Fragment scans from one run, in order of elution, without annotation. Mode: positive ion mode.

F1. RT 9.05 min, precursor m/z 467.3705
mz: 111.922,239.137,95.081,336.123,465.394,464.383,189.081,295.212,297.233,423.233
Int.: 1.00,0.80,0.65,0.65,0.62,0.61,0.60,0.57,0.51,0.50

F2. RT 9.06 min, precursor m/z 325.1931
mz: 325.196,226.982,269.091,323.165,260.752
Int.: 1.00,0.07,0.06,0.04,0.02

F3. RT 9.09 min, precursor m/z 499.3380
mz: 499.337,354.320,434.387,496.436,430.301,323.286,480.401,297.269,480.284,266.205
Int.: 1.00,0.07,0.06,0.05,0.05,0.05,0.05,0.05,0.04,0.04

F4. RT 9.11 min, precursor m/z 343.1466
mz: 163.069,165.067,105.036,164.056,341.226,109.082,164.076,341.258,163.042,204.117
Int.: 1.00,0.10,0.10,0.09,0.09,0.08,0.07,0.07,0.07,0.06

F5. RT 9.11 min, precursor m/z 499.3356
mz: 499.337,309.190,111.084,460.420,253.249,428.344,233.076,263.019,155.003,195.215
Int.: 1.00,0.10,0.10,0.09,0.09,0.09,0.08,0.08,0.08,0.08

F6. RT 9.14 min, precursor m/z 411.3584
mz: 411.356,95.085,161.137,409.286,409.335,206.192,176.117,236.205,352.140,229.042
Int.: 1.00,0.08,0.08,0.07,0.07,0.07,0.05,0.05,0.05,0.05

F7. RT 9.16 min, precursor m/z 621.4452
mz: 621.439,619.436,619.490,604.605,111.085,207.134,267.916,289.229,264.241,171.132
Int.: 1.00,0.58,0.24,0.18,0.18,0.16,0.16,0.15,0.14,0.14

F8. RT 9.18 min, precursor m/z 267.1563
mz: 267.153,249.142,209.120
Int.: 1.00,0.20,0.05

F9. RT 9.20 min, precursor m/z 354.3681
mz: 354.368,352.220,261.078,116.107,139.149,198.178,123.078,283.169,336.334
Int.: 1.00,0.05,0.03,0.03,0.03,0.03,0.03,0.02,0.02

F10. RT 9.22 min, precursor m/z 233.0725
mz: 233.075,107.056,190.109,193.837
Int.: 1.00,0.10,0.09,0.04

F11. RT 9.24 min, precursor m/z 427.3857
mz: 427.384,137.130,105.057,409.396,424.485,208.209,201.133,368.359,284.266,232.197
Int.: 1.00,0.41,0.31,0.29,0.26,0.25,0.25,0.24,0.24,0.23

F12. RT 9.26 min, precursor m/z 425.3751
mz: 425.375,423.233,191.170,175.140,180.984,179.144,408.309,206.202,111.075,339.320
Int.: 1.00,0.49,0.40,0.38,0.38,0.38,0.34,0.30,0.29,0.29

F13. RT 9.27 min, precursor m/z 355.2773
mz: 355.277,307.178,353.264,353.188,350.815
Int.: 1.00,0.13,0.10,0.07,0.05

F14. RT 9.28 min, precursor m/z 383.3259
mz: 381.308,239.179,330.985,381.344,130.046,299.232,378.233,145.098,193.190,171.115
Int.: 1.00,0.77,0.71,0.70,0.69,0.69,0.69,0.67,0.55,0.54

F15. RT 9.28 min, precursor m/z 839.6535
mz: 839.664,680.607,227.196,837.588,228.203,309.271,837.645,310.267,161.128,218.165
Int.: 1.00,0.33,0.15,0.12,0.09,0.08,0.08,0.08,0.07,0.07

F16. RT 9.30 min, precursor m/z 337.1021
mz: 337.102,335.144,256.822,231.201,212.196,207.104,332.370
Int.: 1.00,0.03,0.02,0.02,0.01,0.01,0.01

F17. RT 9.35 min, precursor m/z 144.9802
mz: 144.979,121.945,121.924,92.916,131.963,121.964
Int.: 1.00,0.24,0.18,0.15,0.14,0.13

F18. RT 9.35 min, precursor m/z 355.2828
mz: 221.955,338.080,353.235,337.215,187.078,310.276
Int.: 1.00,1.00,0.81,0.75,0.74,0.60

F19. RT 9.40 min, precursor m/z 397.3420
mz: 397.338,395.369,175.110,125.130,217.197,177.160,259.062,395.287,275.286,299.140
Int.: 1.00,0.47,0.25,0.22,0.20,0.20,0.20,0.18,0.17,0.17

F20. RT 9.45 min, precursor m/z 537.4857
mz: 537.479,263.239,489.785,264.182,257.250,234.044,137.137,139.143,535.380,518.511
Int.: 1.00,0.34,0.28,0.23,0.21,0.19,0.18,0.18,0.18,0.17

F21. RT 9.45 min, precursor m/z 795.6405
mz: 792.596,793.615,792.497,227.203,793.499,309.269,207.055,792.691,310.255,345.254
Int.: 1.00,1.00,0.54,0.31,0.25,0.19,0.19,0.18,0.17,0.14

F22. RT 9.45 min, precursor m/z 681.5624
mz: 681.566,365.132,337.106,679.525,366.122,367.138,401.221,679.457,339.116,366.034
Int.: 1.00,0.91,0.70,0.28,0.20,0.12,0.10,0.08,0.07,0.07

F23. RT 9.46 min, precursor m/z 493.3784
mz: 493.385,381.254,382.260,381.169,195.140,191.108,269.137,123.109,415.786,382.229
Int.: 1.00,0.16,0.10,0.05,0.04,0.04,0.04,0.04,0.03,0.03

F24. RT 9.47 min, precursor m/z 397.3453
mz: 397.342,395.333,107.038,125.139,275.284,257.223,213.152,338.099,271.191,179.179
Int.: 1.00,0.18,0.13,0.12,0.12,0.11,0.10,0.10,0.10,0.09

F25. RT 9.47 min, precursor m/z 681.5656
mz: 681.556,365.134,337.101,679.545,366.134,338.116,284.279,337.057,367.124,679.382
Int.: 1.00,0.98,0.55,0.25,0.21,0.14,0.10,0.08,0.07,0.07

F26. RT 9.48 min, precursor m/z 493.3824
mz: 493.377,381.260,178.927,223.806,269.135,479.354,213.138,437.304,478.387,163.075
Int.: 1.00,0.15,0.08,0.08,0.07,0.06,0.06,0.05,0.05,0.05

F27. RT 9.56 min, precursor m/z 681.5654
mz: 681.563,365.131,337.107,366.137,679.538,338.110,339.106,367.138,365.041,309.249
Int.: 1.00,0.47,0.23,0.14,0.10,0.06,0.05,0.05,0.04,0.03

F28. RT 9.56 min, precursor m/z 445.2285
mz: 445.225,315.091,427.347,443.320,316.083,159.008,164.153,393.350,426.371,344.138
Int.: 1.00,0.24,0.18,0.16,0.13,0.13,0.13,0.10,0.10,0.09

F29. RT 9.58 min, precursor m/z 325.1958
mz: 325.197,279.909,269.112,284.928,323.163
Int.: 1.00,0.07,0.06,0.05,0.04

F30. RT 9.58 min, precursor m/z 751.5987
mz: 751.600,711.965,748.663,734.568,737.572,285.182,138.098,182.196,227.205,167.117
Int.: 1.00,0.08,0.06,0.05,0.05,0.05,0.05,0.05,0.05,0.05

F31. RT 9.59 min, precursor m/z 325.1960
mz: 325.196,323.178,230.898,182.144,269.117,222.072,261.893,279.910
Int.: 1.00,0.11,0.07,0.06,0.06,0.06,0.06,0.06

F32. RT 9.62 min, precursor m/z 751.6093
mz: 751.599,749.597,747.679,194.999,492.372,270.248,279.121,338.115,227.198,255.115
Int.: 1.00,0.09,0.07,0.07,0.07,0.06,0.06,0.06,0.06,0.05

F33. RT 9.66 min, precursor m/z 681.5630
mz: 681.560,365.133,337.104,366.135,338.107,284.261,367.147,679.552,401.225,337.049
Int.: 1.00,0.50,0.24,0.15,0.05,0.03,0.03,0.03,0.02,0.02

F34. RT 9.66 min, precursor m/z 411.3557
mz: 411.362,175.114,93.069,290.287,369.384,99.077,175.142,177.162,257.198,171.116
Int.: 1.00,0.25,0.19,0.14,0.13,0.12,0.11,0.10,0.10,0.10

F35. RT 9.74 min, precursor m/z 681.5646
mz: 681.559,365.138,337.102,366.148,366.119,679.569,679.613,338.111,366.070,679.530
Int.: 1.00,0.66,0.29,0.15,0.06,0.05,0.05,0.05,0.04,0.04

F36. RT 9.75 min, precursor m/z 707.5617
mz: 365.136,366.135,338.120,704.652,337.112,316.288,179.101,364.994,317.253,298.178
Int.: 1.00,0.27,0.14,0.12,0.10,0.09,0.09,0.08,0.08,0.08

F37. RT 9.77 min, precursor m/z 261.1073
mz: 261.111,261.058,261.156,260.255
Int.: 1.00,0.11,0.04,0.02

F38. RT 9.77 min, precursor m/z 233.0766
mz: 151.940
Int.: 1.00

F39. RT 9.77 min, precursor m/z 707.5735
mz: 707.582,365.133,366.140,196.043,309.249,704.654,332.180,310.275,704.575,428.311
Int.: 1.00,0.44,0.20,0.06,0.06,0.05,0.04,0.04,0.04,0.04

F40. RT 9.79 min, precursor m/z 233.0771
mz: 152.206,163.908
Int.: 1.00,0.87

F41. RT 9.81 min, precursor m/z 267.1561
mz: 267.152,249.121
Int.: 1.00,0.05

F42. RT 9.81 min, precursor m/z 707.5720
mz: 707.580,365.131,366.141,311.301,705.663,124.085,703.644,301.217,317.212,175.101
Int.: 1.00,0.72,0.32,0.08,0.08,0.06,0.06,0.06,0.06,0.06

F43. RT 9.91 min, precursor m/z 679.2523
mz: 365.136,337.102,366.139,338.109,337.057,338.069,367.140,283.264,365.219,339.083
Int.: 1.00,0.58,0.28,0.14,0.07,0.04,0.03,0.03,0.02,0.02

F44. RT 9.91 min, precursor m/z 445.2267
mz: 445.229,315.050,315.092,443.325,90.980,184.887,217.071,290.114,100.114,334.091
Int.: 1.00,0.23,0.19,0.16,0.15,0.15,0.14,0.14,0.13,0.12

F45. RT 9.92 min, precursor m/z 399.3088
mz: 399.304,397.302,261.060,264.960,338.096,346.415
Int.: 1.00,0.24,0.14,0.11,0.09,0.07

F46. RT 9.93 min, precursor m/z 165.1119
mz: 165.111,125.077,149.023
Int.: 1.00,0.14,0.07

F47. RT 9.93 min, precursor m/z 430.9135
mz: 226.951,362.925,365.117,158.962,399.193,388.227,228.948,312.238,226.891,386.189
Int.: 1.00,0.24,0.21,0.17,0.12,0.11,0.10,0.10,0.09,0.07

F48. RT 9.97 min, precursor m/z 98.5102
mz: 98.511,87.006,86.509,90.946
Int.: 1.00,0.36,0.16,0.12

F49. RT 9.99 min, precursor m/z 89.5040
mz: 87.003,77.996,86.004
Int.: 1.00,0.26,0.12

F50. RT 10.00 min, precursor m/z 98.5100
mz: 88.022,86.994,77.998,87.009,96.998,79.980
Int.: 1.00,0.93,0.84,0.74,0.69,0.66

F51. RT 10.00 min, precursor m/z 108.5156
mz: 98.010,99.949,86.990,106.994,99.012,87.000,90.947,88.955
Int.: 1.00,0.88,0.75,0.73,0.65,0.58,0.55,0.52

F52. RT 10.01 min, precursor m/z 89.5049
mz: 87.000,87.506,88.000,87.569
Int.: 1.00,0.12,0.12,0.02

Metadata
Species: Homo sapiens
Instrument: maXis
Study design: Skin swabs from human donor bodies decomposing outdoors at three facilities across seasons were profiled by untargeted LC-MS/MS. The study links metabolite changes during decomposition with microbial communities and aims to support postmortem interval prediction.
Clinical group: deceased
Extract: 80% methanol
Method: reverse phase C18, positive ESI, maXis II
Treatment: decomposition of donor body outdoors
Material: skin swab
Data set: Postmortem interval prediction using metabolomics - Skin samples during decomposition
